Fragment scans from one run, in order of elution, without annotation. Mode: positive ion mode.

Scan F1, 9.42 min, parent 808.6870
(115.1097) 20, (117.0884) 11, (173.1502) 42, (185.1310) 11, (214.1523) 24, (215.1566) 13
(231.1927) 33, (232.1962) 12, (243.1725) 16, (269.7187) 20, (270.2194) 15, (283.2605) 100
(284.2625) 37, (289.2347) 11, (291.2188) 11, (298.7423) 13, (307.2465) 12, (327.7612) 14
(328.2632) 18, (330.2375) 14, (347.2749) 15, (365.1336) 24, (366.1332) 13, (385.8048) 12
(801.0977) 14, (802.1127) 11, (805.6854) 11, (808.6880) 69

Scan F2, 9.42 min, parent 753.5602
(95.0870) 10, (144.0801) 10, (149.1336) 9, (175.1499) 9, (243.1742) 9, (249.1852) 9
(271.2519) 10, (284.2429) 9, (284.3066) 9, (299.0417) 9, (309.2781) 100, (310.2718) 22
(311.2845) 10, (337.1082) 18, (337.3220) 10, (365.1330) 55, (366.1377) 15, (367.1513) 11
(423.3540) 11, (473.9828) 10, (476.0150) 10, (503.3601) 10, (750.0695) 13, (750.6039) 10
(750.8647) 10, (751.5596) 20, (751.6069) 29, (753.5615) 49

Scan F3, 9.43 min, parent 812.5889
(115.1100) 13, (117.0896) 8, (173.1514) 19, (174.1572) 10, (175.1279) 4, (177.0914) 7
(231.1959) 8, (232.2005) 5, (233.1727) 6, (269.7162) 5, (283.2603) 42, (284.2592) 8
(327.2006) 4, (365.1303) 8, (369.2492) 4, (405.3153) 4, (445.3001) 5, (503.3348) 5
(556.3998) 4, (808.6856) 16, (809.5357) 5, (809.6140) 100, (810.0455) 4, (810.1182) 93
(810.4332) 4, (810.6201) 52, (810.9537) 5, (812.5966) 60

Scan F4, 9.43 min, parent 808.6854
(115.1110) 33, (117.0884) 18, (173.1519) 69, (185.1356) 15, (214.1530) 20, (231.1929) 54
(233.1739) 21, (241.2032) 13, (243.1768) 22, (269.7148) 36, (270.2224) 12, (272.1973) 23
(283.2603) 100, (284.2657) 17, (289.2375) 18, (291.2173) 13, (298.7367) 22, (327.7608) 17
(330.2265) 16, (357.2731) 17, (365.1324) 15, (369.2523) 12, (385.7951) 13, (407.3014) 12
(801.1038) 15, (801.6049) 16, (806.5823) 13, (808.6824) 100

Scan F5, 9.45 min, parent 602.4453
(159.1330) 20, (173.1502) 20, (175.1363) 25, (183.2127) 21, (225.1457) 29, (231.1939) 21
(234.1477) 28, (244.1581) 24, (260.2363) 21, (262.2222) 24, (264.1800) 23, (265.1801) 25
(272.1925) 24, (292.1950) 28, (296.2053) 23, (306.0097) 25, (309.2726) 38, (314.2796) 25
(317.1685) 40, (321.1224) 21, (322.1029) 21, (356.8137) 26, (365.1398) 89, (366.1333) 27
(397.3809) 45, (600.3618) 29, (600.4673) 25, (602.4485) 100

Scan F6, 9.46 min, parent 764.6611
(115.1113) 8, (121.1010) 13, (123.0009) 9, (127.0713) 9, (146.9846) 9, (153.1387) 8
(175.9397) 8, (195.1448) 11, (197.1301) 8, (220.2149) 9, (232.1835) 8, (237.1468) 8
(258.2101) 9, (269.7139) 9, (279.1542) 9, (283.2618) 71, (284.2654) 24, (291.2238) 11
(295.1147) 8, (343.2194) 8, (359.7604) 11, (465.2803) 9, (477.0090) 10, (577.9472) 9
(661.5046) 9, (761.5297) 16, (762.6372) 11, (764.6599) 100

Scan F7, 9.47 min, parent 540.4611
(105.0666) 7, (129.0531) 7, (133.1000) 23, (134.1024) 13, (135.1128) 15, (147.1159) 11
(157.0956) 8, (157.1181) 7, (165.1304) 9, (175.1102) 17, (176.1126) 8, (177.0914) 9
(181.1212) 12, (193.1203) 37, (194.1159) 8, (203.1462) 9, (205.0948) 8, (208.1470) 9
(211.1310) 100, (212.1372) 22, (250.2483) 21, (275.7104) 9, (283.2838) 9, (365.1257) 12
(492.4841) 12, (504.4777) 10, (522.4882) 33, (538.4286) 11

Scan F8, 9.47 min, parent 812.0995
(115.1113) 13, (117.0895) 10, (173.1527) 20, (174.1561) 4, (175.1317) 5, (231.1933) 9
(233.1704) 6, (283.2619) 31, (284.2659) 13, (291.2185) 4, (298.7239) 6, (301.2188) 4
(365.1377) 5, (377.2004) 4, (407.2978) 5, (427.2987) 4, (429.2881) 5, (487.3119) 5
(511.3001) 4, (737.5157) 4, (801.0919) 5, (802.1188) 4, (808.6856) 16, (809.5419) 4
(809.6152) 100, (810.1147) 76, (812.0906) 83

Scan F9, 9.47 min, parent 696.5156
(108.0875) 12, (115.0738) 16, (117.0920) 10, (137.1005) 10, (154.1196) 9, (175.1284) 10
(193.1172) 10, (196.1460) 10, (255.2281) 13, (281.2377) 10, (283.2632) 11, (309.2740) 26
(310.2823) 14, (328.7489) 10, (337.1072) 13, (355.2891) 16, (365.1315) 11, (372.1820) 10
(381.1039) 15, (383.2170) 14, (685.5062) 20, (689.8184) 10, (693.3685) 11, (693.5253) 42
(694.0350) 38, (694.4931) 13, (694.5477) 17, (696.5199) 100

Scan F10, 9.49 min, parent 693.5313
(118.0963) 11, (201.1703) 11, (231.1669) 11, (233.1711) 23, (255.2285) 17, (269.7284) 11
(281.2473) 23, (283.2593) 21, (285.2798) 11, (309.2752) 33, (311.2174) 18, (311.2925) 11
(312.2248) 11, (365.1357) 16, (365.8043) 11, (366.1380) 14, (385.7979) 18, (504.8961) 12
(543.3998) 11, (685.0208) 16, (685.5278) 17, (687.4935) 15, (690.5236) 16, (690.6047) 13
(691.0219) 12, (691.5174) 34, (691.8848) 16, (693.5318) 100

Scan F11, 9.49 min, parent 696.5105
(115.1113) 14, (117.0900) 25, (173.1518) 16, (200.9645) 12, (233.1743) 12, (249.1949) 12
(281.2362) 12, (283.2589) 35, (309.2799) 41, (310.2815) 19, (359.2201) 12, (365.1306) 16
(380.2455) 13, (381.1057) 18, (382.1243) 14, (444.2521) 12, (620.0308) 13, (685.0308) 18
(693.5343) 66, (693.5928) 23, (693.6033) 15, (693.8691) 13, (694.0305) 100, (694.1945) 33
(694.5335) 60, (694.8477) 21, (694.9865) 22, (696.5117) 72

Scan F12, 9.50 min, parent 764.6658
(95.0851) 7, (138.0964) 7, (143.0892) 8, (147.1119) 7, (173.0901) 8, (175.1127) 8
(175.1337) 8, (199.1564) 8, (233.1723) 8, (247.1633) 9, (255.2327) 8, (267.2168) 8
(283.2622) 100, (284.2685) 17, (285.1757) 8, (299.2345) 9, (309.2004) 7, (357.2009) 7
(366.1466) 7, (448.3135) 8, (494.3860) 8, (507.7010) 8, (554.4134) 7, (761.5533) 12
(761.5950) 14, (762.6442) 9, (762.9151) 8, (764.6620) 82

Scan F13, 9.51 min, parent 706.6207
(151.1084) 2, (165.0764) 2, (175.1573) 3, (205.1602) 2, (231.1879) 2, (244.1767) 2
(255.2311) 4, (265.2151) 2, (272.1991) 2, (283.2607) 12, (309.2776) 2, (310.2827) 2
(311.2938) 3, (312.2984) 2, (320.7485) 2, (361.2406) 3, (363.9508) 2, (365.1346) 100
(366.1371) 19, (367.1415) 10, (376.2895) 2, (379.2404) 5, (645.4435) 2, (702.6457) 3
(703.5390) 2, (703.6202) 5, (704.6291) 4, (706.6192) 13

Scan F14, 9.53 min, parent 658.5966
(141.1125) 12, (149.0988) 8, (153.1018) 10, (173.1508) 10, (189.1727) 9, (207.1184) 9
(223.1721) 9, (255.2307) 14, (270.2144) 8, (273.1840) 8, (295.2598) 8, (308.2665) 9
(309.2764) 100, (310.2832) 18, (311.2921) 22, (318.1721) 12, (321.2649) 9, (337.1074) 16
(365.1292) 12, (441.3424) 11, (459.3669) 21, (460.3738) 14, (639.5685) 11, (641.5785) 22
(655.4967) 13, (656.4248) 11, (656.4951) 19, (658.5981) 76

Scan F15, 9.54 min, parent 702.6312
(105.0319) 10, (107.0862) 9, (115.0716) 9, (123.1102) 6, (175.1310) 11, (244.1518) 6
(259.1854) 6, (269.7151) 7, (272.1994) 7, (283.2621) 14, (309.2767) 41, (310.2825) 8
(311.2940) 9, (353.3146) 7, (361.2061) 6, (365.1338) 100, (366.1403) 13, (395.3730) 9
(407.3939) 7, (452.3466) 7, (462.2185) 6, (504.4018) 7, (685.5920) 6, (698.4871) 13
(698.9842) 19, (699.4835) 14, (699.5476) 12, (700.4986) 10

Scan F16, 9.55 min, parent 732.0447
(113.1368) 8, (117.0872) 8, (121.1097) 8, (123.1165) 8, (153.1313) 8, (183.0997) 8
(191.1852) 8, (233.1790) 8, (270.2116) 7, (291.2509) 7, (309.2775) 100, (310.2831) 36
(311.2858) 7, (331.2371) 8, (359.9565) 8, (369.3514) 7, (383.7852) 7, (385.3018) 10
(395.2070) 8, (403.3270) 7, (417.2198) 10, (473.2906) 7, (727.8520) 11, (728.5519) 7
(729.5396) 8, (730.2032) 7, (730.5428) 20, (732.0486) 56

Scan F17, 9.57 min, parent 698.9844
(115.1071) 6, (173.1538) 16, (281.2391) 9, (309.2766) 20, (310.2863) 6, (371.2411) 6
(377.3006) 6, (387.2751) 9, (429.2827) 8, (485.3502) 5, (640.4135) 5, (661.4482) 4
(663.5720) 5, (687.9967) 6, (694.5217) 7, (695.0233) 7, (695.5148) 5, (696.0059) 96
(696.2471) 5, (696.5079) 100, (696.6112) 6, (696.6520) 7, (697.0134) 53, (697.3893) 7
(698.9898) 44

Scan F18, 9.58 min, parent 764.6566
(95.0851) 5, (101.0920) 6, (115.1096) 8, (133.1028) 5, (139.0724) 5, (141.1271) 6
(165.0918) 5, (176.1376) 5, (282.0819) 5, (283.2609) 100, (284.2657) 18, (298.7326) 9
(327.7619) 5, (345.2076) 6, (347.2867) 5, (397.2057) 5, (397.3761) 5, (413.3994) 5
(426.3007) 5, (448.3101) 5, (463.3179) 5, (623.7841) 5, (761.0820) 6, (761.8774) 5
(762.5889) 6, (762.6587) 6, (763.0669) 8, (764.6594) 84

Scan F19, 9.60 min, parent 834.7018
(109.0986) 9, (125.0957) 11, (133.1028) 11, (150.1276) 9, (174.1642) 10, (201.0914) 12
(213.1624) 10, (230.2006) 9, (261.1482) 11, (283.2552) 9, (295.2345) 9, (307.2491) 14
(309.2782) 100, (310.2789) 31, (311.3002) 17, (329.2719) 9, (365.1313) 14, (365.2912) 9
(371.2315) 9, (397.2851) 11, (399.3087) 11, (448.2336) 10, (628.4107) 10, (831.5806) 10
(832.5543) 16, (832.6818) 13, (833.1396) 18, (834.7013) 64

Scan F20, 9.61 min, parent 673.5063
(191.1358) 11, (193.9774) 11, (211.1437) 11, (229.1956) 11, (255.2330) 12, (281.2463) 52
(282.2498) 15, (283.2633) 100, (284.2659) 16, (307.2644) 17, (309.2793) 53, (310.2821) 15
(333.2015) 13, (341.2701) 11, (361.8831) 12, (362.2324) 16, (365.1410) 15, (387.2555) 14
(389.2256) 21, (393.9751) 15, (545.3318) 11, (589.4976) 12, (652.5993) 12, (670.5054) 11
(670.9979) 14, (671.4742) 14, (671.5211) 16, (673.5064) 35

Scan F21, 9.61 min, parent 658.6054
(95.0871) 9, (121.0956) 7, (173.1495) 10, (224.8745) 8, (233.1784) 7, (259.1760) 8
(265.1570) 9, (267.1550) 7, (269.7188) 7, (284.2097) 9, (297.2843) 8, (298.2792) 7
(301.2257) 7, (307.1970) 8, (308.2312) 7, (308.2817) 11, (309.2758) 100, (310.2791) 13
(327.3266) 7, (337.1077) 12, (345.2336) 12, (361.1913) 10, (365.1301) 13, (459.3722) 9
(589.4805) 8, (641.5630) 8, (656.4897) 11, (658.6010) 44

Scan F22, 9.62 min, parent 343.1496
(105.0329) 21, (106.0395) 5, (125.0934) 4, (131.0692) 3, (132.0109) 3, (133.0959) 4
(141.0889) 4, (163.0755) 100, (164.0757) 10, (165.0779) 4, (166.0510) 4, (194.1684) 5
(207.1299) 4, (210.1664) 4, (213.1242) 4, (226.1492) 3, (227.1661) 4, (290.1797) 3
(291.1584) 4, (293.2101) 3, (297.1573) 5, (310.1449) 3, (311.2201) 6, (328.1002) 4
(341.1740) 3, (341.2651) 6

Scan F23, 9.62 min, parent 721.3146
(105.0327) 13, (106.0344) 7, (117.0892) 9, (131.0854) 7, (173.1517) 9, (175.1321) 7
(189.1235) 8, (214.1558) 8, (233.1145) 7, (281.2409) 9, (283.2626) 63, (283.2952) 10
(284.2662) 21, (295.2616) 8, (303.8987) 7, (307.2609) 12, (343.2340) 7, (379.2133) 8
(381.1084) 14, (381.2733) 7, (405.2925) 7, (468.2866) 7, (504.0385) 8, (685.1213) 7
(717.4910) 8, (719.5112) 12, (719.5442) 7, (721.3187) 100

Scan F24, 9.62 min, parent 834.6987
(96.0939) 8, (101.0980) 8, (121.0966) 9, (135.1081) 8, (173.1633) 9, (214.1529) 14
(263.1631) 9, (272.1171) 8, (298.7325) 9, (299.7229) 11, (307.2627) 12, (308.8297) 8
(309.2739) 59, (310.2801) 31, (311.2860) 22, (328.9579) 8, (356.7784) 10, (367.2162) 9
(385.7977) 9, (386.8019) 9, (463.3531) 8, (555.3896) 10, (718.9807) 15, (831.5874) 13
(832.6183) 13, (832.6851) 21, (833.1331) 10, (834.7014) 100

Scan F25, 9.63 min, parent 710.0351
(102.0698) 1, (117.0870) 1, (187.1464) 2, (243.0961) 2, (259.7170) 1, (282.2751) 1
(309.2766) 13, (310.2833) 3, (323.2918) 2, (359.7604) 1, (365.0630) 1, (365.1349) 100
(366.1376) 29, (367.1392) 5, (368.0396) 1, (368.1415) 2, (379.2263) 1, (393.2272) 2
(455.3242) 1, (650.0594) 1, (693.6404) 2, (706.5529) 1, (707.0465) 1, (707.2674) 1
(707.4858) 3, (707.5717) 6, (708.4919) 2, (710.0361) 10

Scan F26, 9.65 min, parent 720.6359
(161.0802) 7, (177.0934) 14, (178.1566) 6, (183.2078) 6, (212.1617) 6, (249.1460) 5
(281.2481) 6, (283.2606) 100, (284.2653) 16, (307.2635) 20, (322.9171) 7, (330.1923) 6
(365.1305) 13, (381.1080) 7, (412.3633) 6, (419.3425) 6, (435.2092) 5, (714.5341) 6
(717.0142) 6, (717.3745) 10, (717.4424) 8, (717.5317) 12, (717.8710) 6, (718.3804) 7
(718.6141) 11, (718.9606) 6, (719.0350) 6, (720.6302) 74

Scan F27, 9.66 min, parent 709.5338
(109.0990) 1, (117.0896) 2, (149.1312) 1, (173.1503) 2, (177.1100) 1, (247.2403) 1
(308.2851) 1, (309.2757) 18, (310.2815) 8, (311.2843) 1, (337.1078) 1, (365.1351) 100
(365.2301) 1, (366.0857) 1, (366.1375) 26, (367.1404) 7, (368.1387) 1, (439.3293) 1
(471.3033) 1, (642.4783) 1, (663.4597) 1, (705.5278) 1, (706.5054) 1, (706.5532) 2
(707.5731) 4, (707.8516) 1, (709.5355) 15

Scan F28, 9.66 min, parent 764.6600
(88.0995) 6, (139.1146) 7, (204.1535) 6, (215.1405) 6, (231.1910) 6, (266.8431) 7
(283.2613) 100, (284.2652) 19, (294.1934) 6, (309.2808) 14, (309.3123) 7, (365.1222) 7
(369.2307) 6, (375.7538) 9, (421.2067) 7, (482.3608) 6, (485.2776) 7, (725.5639) 8
(744.4178) 6, (748.6356) 7, (760.5695) 6, (760.6620) 12, (761.5607) 8, (761.6724) 7
(762.5698) 13, (762.6287) 7, (762.7393) 6, (764.6575) 81

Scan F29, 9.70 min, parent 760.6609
(126.1386) 16, (148.1150) 25, (159.1357) 16, (173.1516) 21, (243.1311) 16, (264.1771) 21
(281.2445) 16, (283.2620) 100, (284.2499) 16, (289.2308) 22, (303.8990) 16, (309.2803) 52
(310.2816) 16, (336.2424) 18, (337.1070) 17, (337.9033) 16, (339.2422) 17, (351.2067) 16
(351.2775) 16, (353.2253) 16, (397.3708) 16, (398.3806) 20, (423.2441) 18, (535.4968) 17
(565.4362) 19, (757.5612) 39, (758.5829) 41, (760.6685) 57

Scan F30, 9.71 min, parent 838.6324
(115.1114) 16, (117.0895) 18, (118.0941) 10, (133.0821) 10, (173.1515) 24, (193.1613) 10
(231.1943) 24, (269.7250) 11, (279.0828) 14, (309.2751) 17, (310.2795) 14, (311.2922) 19
(337.1058) 13, (365.1315) 13, (486.8818) 11, (830.1445) 12, (834.7057) 29, (835.3552) 14
(835.5564) 14, (835.5992) 17, (835.6114) 14, (835.7024) 64, (836.1332) 14, (836.5740) 14
(836.6271) 11, (836.6374) 15, (836.7156) 36, (838.6360) 100

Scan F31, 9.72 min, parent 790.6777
(109.0997) 8, (116.1147) 10, (117.0915) 9, (165.0892) 8, (193.1282) 9, (195.0949) 8
(200.8602) 9, (247.2027) 8, (261.0677) 9, (279.7027) 9, (309.2771) 100, (310.2808) 30
(311.3014) 14, (313.2267) 10, (337.0976) 12, (349.1862) 9, (365.1319) 9, (435.3088) 10
(440.3549) 8, (477.3299) 8, (492.4074) 10, (551.8695) 10, (580.3923) 9, (702.5602) 9
(788.5745) 12, (788.6595) 20, (789.0809) 10, (790.6786) 82

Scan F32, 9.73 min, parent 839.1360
(115.1092) 8, (133.0822) 5, (173.1531) 23, (174.1564) 7, (214.1531) 5, (231.1941) 9
(233.1726) 10, (268.8834) 5, (269.2492) 6, (283.1616) 5, (309.2746) 7, (310.2809) 14
(311.2912) 9, (347.2842) 7, (366.1315) 6, (493.2773) 6, (692.5524) 5, (762.5859) 6
(830.6200) 6, (834.6929) 15, (835.5702) 7, (835.7031) 6, (836.5422) 9, (836.7228) 10
(837.1223) 5, (837.5529) 5, (837.6071) 10, (839.1357) 100

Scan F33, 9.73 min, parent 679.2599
(115.1097) 2, (205.0807) 3, (233.1724) 3, (238.1840) 3, (241.2036) 2, (265.1409) 2
(269.7172) 5, (270.2217) 5, (283.2602) 19, (284.2622) 5, (291.2250) 2, (299.7404) 2
(323.2939) 4, (328.2697) 2, (337.1038) 52, (337.1617) 3, (338.1074) 10, (339.0946) 2
(361.2336) 4, (365.1349) 100, (366.1371) 21, (367.1375) 6, (379.2443) 3, (383.1376) 4
(663.4573) 3, (676.6075) 5, (676.9915) 3, (677.6144) 6

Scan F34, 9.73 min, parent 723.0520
(115.1106) 14, (117.0886) 16, (168.1071) 6, (173.1508) 13, (175.1308) 8, (212.1416) 7
(233.1777) 10, (234.1875) 6, (253.0765) 7, (261.7075) 8, (283.2614) 100, (283.3027) 9
(284.2654) 22, (337.1053) 7, (365.1333) 9, (381.1093) 19, (411.3658) 9, (641.4711) 9
(715.0473) 8, (719.5475) 10, (720.6344) 86, (721.3207) 56, (721.5233) 13, (723.0549) 81

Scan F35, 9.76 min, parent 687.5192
(109.0960) 15, (149.0990) 8, (162.1343) 10, (177.1074) 11, (203.1804) 8, (253.0829) 9
(255.2278) 13, (277.9268) 9, (283.2642) 28, (297.2730) 15, (300.2707) 9, (307.2633) 12
(309.2779) 100, (310.2809) 37, (311.2929) 12, (357.2912) 8, (361.2556) 11, (365.1371) 8
(389.3245) 8, (683.5119) 8, (684.0243) 11, (684.4916) 9, (685.1650) 10, (685.3925) 9
(685.5096) 16, (685.5578) 11, (686.0089) 12, (687.5167) 68

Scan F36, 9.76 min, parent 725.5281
(115.1096) 25, (117.0906) 6, (125.0935) 6, (173.1546) 32, (174.1556) 6, (231.1935) 8
(231.7870) 7, (283.2612) 20, (284.2656) 28, (337.0985) 12, (365.1375) 9, (381.1033) 9
(639.5076) 12, (657.4988) 7, (715.0479) 9, (720.8698) 8, (721.3234) 18, (721.6362) 8
(722.2316) 7, (722.3187) 28, (722.5502) 100, (722.6307) 15, (723.0542) 94, (723.1777) 9
(723.3083) 8, (723.5518) 59, (723.8354) 12, (725.5387) 72

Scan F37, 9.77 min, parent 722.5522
(115.0718) 6, (115.1099) 8, (117.0890) 4, (133.0870) 5, (157.1206) 4, (173.1530) 11
(174.1522) 4, (231.1908) 6, (233.1749) 9, (279.1611) 4, (283.2616) 67, (284.2604) 21
(365.1296) 4, (381.1092) 14, (595.5347) 4, (714.5471) 4, (715.0370) 3, (719.5238) 4
(719.5724) 6, (720.0492) 7, (720.2234) 6, (720.6354) 40, (722.5519) 100

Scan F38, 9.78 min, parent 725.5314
(115.1113) 9, (117.0862) 6, (149.0941) 5, (173.1503) 17, (231.1935) 8, (283.2649) 13
(284.2683) 10, (285.2644) 7, (289.1919) 5, (299.2380) 6, (301.2396) 5, (365.1357) 7
(366.1467) 7, (369.2614) 7, (381.1060) 16, (395.3575) 6, (714.0409) 8, (721.3161) 10
(721.6317) 8, (721.8813) 7, (722.3118) 14, (722.5497) 85, (722.6340) 7, (723.0526) 100
(723.5547) 33, (723.6473) 7, (723.9785) 8, (725.5303) 75

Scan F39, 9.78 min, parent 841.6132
(87.9317) 8, (115.1111) 19, (117.0894) 13, (173.1524) 22, (174.1459) 8, (175.1328) 9
(177.0888) 8, (207.1214) 7, (211.1524) 7, (231.1904) 14, (232.1871) 7, (234.1753) 8
(244.1769) 11, (279.0847) 7, (309.2249) 9, (313.1038) 7, (387.2794) 7, (677.4799) 9
(774.3748) 8, (785.2454) 9, (817.8457) 7, (822.6515) 7, (838.2640) 7, (838.6333) 94
(839.1362) 100, (839.3624) 10, (839.6393) 89, (841.6165) 93

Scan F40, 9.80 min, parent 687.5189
(100.0453) 4, (109.1006) 5, (117.0938) 4, (133.0837) 5, (139.1123) 4, (149.1281) 6
(152.0142) 4, (175.1268) 4, (177.1074) 4, (213.1854) 4, (255.2236) 5, (274.1414) 4
(283.2607) 29, (284.2600) 4, (295.2415) 4, (307.2631) 11, (309.2784) 100, (310.2799) 28
(311.2865) 4, (365.1314) 6, (401.2313) 7, (402.2301) 7, (546.3632) 4, (684.5687) 8
(685.1434) 6, (685.5048) 9, (685.9789) 4, (687.5204) 53

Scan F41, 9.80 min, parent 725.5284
(115.1069) 15, (173.1538) 22, (185.1300) 7, (231.1640) 7, (233.1738) 9, (251.0848) 7
(283.2635) 20, (291.2148) 17, (299.2420) 10, (337.1014) 16, (387.2600) 7, (427.3073) 10
(714.0624) 7, (714.5292) 10, (715.0435) 7, (721.3150) 14, (721.6420) 11, (721.8086) 8
(722.3218) 23, (722.5500) 91, (722.6252) 11, (722.8967) 8, (723.0499) 100, (723.2153) 7
(723.3220) 13, (723.5568) 46, (723.6292) 10, (725.5278) 88

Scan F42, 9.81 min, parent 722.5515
(117.0904) 12, (173.1564) 14, (175.1346) 6, (189.1536) 4, (231.1982) 6, (237.1509) 4
(243.9376) 6, (283.2616) 100, (284.2656) 29, (285.2674) 8, (309.2755) 6, (356.7838) 4
(365.1304) 7, (381.1059) 17, (382.1117) 6, (387.2645) 5, (393.8014) 4, (429.2737) 4
(521.4067) 5, (714.0281) 8, (714.5389) 5, (719.5591) 5, (719.8724) 6, (720.0316) 6
(720.4644) 4, (720.5400) 4, (720.6305) 46, (722.5491) 95

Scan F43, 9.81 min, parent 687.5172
(133.0851) 6, (145.9572) 4, (159.1030) 5, (165.1224) 5, (165.1684) 4, (247.2351) 6
(255.2348) 6, (263.2567) 5, (265.2451) 7, (265.9572) 5, (283.2639) 23, (284.2635) 7
(307.2612) 5, (309.2753) 100, (310.2805) 36, (311.2928) 8, (365.1353) 8, (369.1848) 5
(401.2353) 7, (424.0049) 5, (456.3304) 5, (684.5021) 8, (684.5552) 5, (684.6161) 9
(685.1665) 8, (685.5045) 17, (685.9257) 6, (687.5176) 73

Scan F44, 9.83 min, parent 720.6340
(110.0663) 8, (111.1138) 8, (173.1534) 24, (174.1626) 7, (175.1322) 11, (185.1392) 8
(203.1604) 15, (231.1952) 21, (232.1957) 15, (233.1726) 22, (269.7185) 10, (283.2610) 100
(284.2658) 17, (289.2314) 12, (289.2593) 8, (290.2249) 8, (291.2083) 12, (299.7310) 7
(349.2559) 11, (381.1098) 17, (405.3190) 11, (521.4112) 8, (583.8766) 9, (714.0436) 11
(714.5353) 11, (718.5257) 8, (718.5969) 8, (720.6331) 89

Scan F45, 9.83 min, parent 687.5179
(121.1002) 11, (173.1502) 7, (175.1441) 7, (194.1324) 7, (196.1487) 8, (231.0580) 7
(247.2338) 7, (265.2540) 7, (283.2589) 23, (284.8265) 8, (291.2747) 7, (297.2889) 9
(307.2647) 11, (309.2769) 97, (310.2800) 29, (365.1299) 10, (401.2334) 9, (437.2397) 7
(671.1839) 8, (683.5076) 10, (684.5058) 14, (684.6427) 8, (684.7988) 7, (685.1602) 10
(685.4362) 9, (685.5064) 13, (685.8312) 7, (687.5157) 100

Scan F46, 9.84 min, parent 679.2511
(107.0483) 1, (109.1048) 1, (115.1143) 1, (117.0908) 2, (173.1516) 2, (209.1120) 1
(243.0951) 2, (243.1761) 1, (272.6982) 2, (283.2607) 8, (295.1936) 2, (298.7361) 2
(325.2796) 1, (336.3882) 1, (337.1022) 49, (337.8849) 1, (338.1079) 13, (339.1065) 2
(365.1353) 100, (366.1378) 25, (367.1397) 2, (379.2379) 2, (407.3181) 1, (661.5205) 2
(665.6228) 1, (675.5130) 2, (676.6000) 3, (677.6053) 3

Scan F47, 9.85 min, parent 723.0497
(115.1117) 13, (117.0897) 11, (123.9377) 6, (173.1498) 14, (176.1298) 6, (193.1421) 7
(226.9532) 7, (231.1908) 10, (232.2002) 6, (233.1815) 6, (244.2173) 7, (283.2589) 100
(284.2644) 17, (284.3103) 6, (289.2426) 7, (311.2140) 6, (357.2912) 7, (379.9291) 6
(381.1071) 28, (382.1159) 13, (714.0370) 9, (715.0206) 6, (716.7973) 6, (720.6334) 68
(721.0620) 9, (721.2221) 6, (721.3251) 16, (723.0530) 85

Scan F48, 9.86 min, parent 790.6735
(109.0973) 8, (135.0735) 11, (158.1266) 9, (179.1745) 9, (181.0931) 8, (195.1422) 8
(216.9114) 8, (218.9277) 9, (226.9493) 8, (243.9326) 11, (245.2281) 10, (249.1510) 8
(255.9247) 8, (271.1474) 8, (309.2250) 12, (309.2767) 100, (310.2808) 22, (357.2235) 8
(362.1933) 9, (456.7597) 8, (462.2874) 8, (498.2574) 9, (519.8596) 8, (533.8922) 11
(684.7524) 10, (788.5272) 9, (788.6553) 9, (790.6741) 95

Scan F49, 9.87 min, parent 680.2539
(115.1113) 1, (117.0907) 2, (175.1365) 1, (206.1527) 1, (214.1521) 1, (231.1923) 1
(257.2401) 1, (283.2584) 3, (284.2629) 2, (285.3002) 1, (298.7319) 1, (327.0750) 1
(337.1039) 51, (338.1059) 11, (339.1097) 3, (343.2639) 1, (365.1352) 100, (366.1378) 28
(367.1423) 3, (368.1430) 1, (380.9439) 1, (387.2444) 1, (399.3963) 1, (421.3811) 1
(660.5893) 2, (677.4274) 2, (677.6128) 3, (678.4328) 2

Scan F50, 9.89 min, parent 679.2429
(99.0416) 2, (124.1192) 2, (173.1516) 2, (231.1941) 2, (243.1001) 2, (245.0382) 2
(262.2385) 2, (267.1648) 2, (282.8338) 2, (283.2614) 4, (320.8752) 3, (336.8405) 2
(337.1018) 68, (338.1059) 14, (339.1096) 2, (339.2396) 2, (365.1350) 100, (366.1355) 22
(367.1408) 3, (385.8175) 2, (388.7833) 2, (397.2851) 2, (410.7480) 2, (445.1620) 2
(460.8564) 2, (478.8567) 2, (543.3604) 2, (677.5983) 2

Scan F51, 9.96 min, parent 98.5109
(90.0084) 86, (95.9575) 100

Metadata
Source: Homo sapiens
Acquired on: maXis
Material: skin swab
Project: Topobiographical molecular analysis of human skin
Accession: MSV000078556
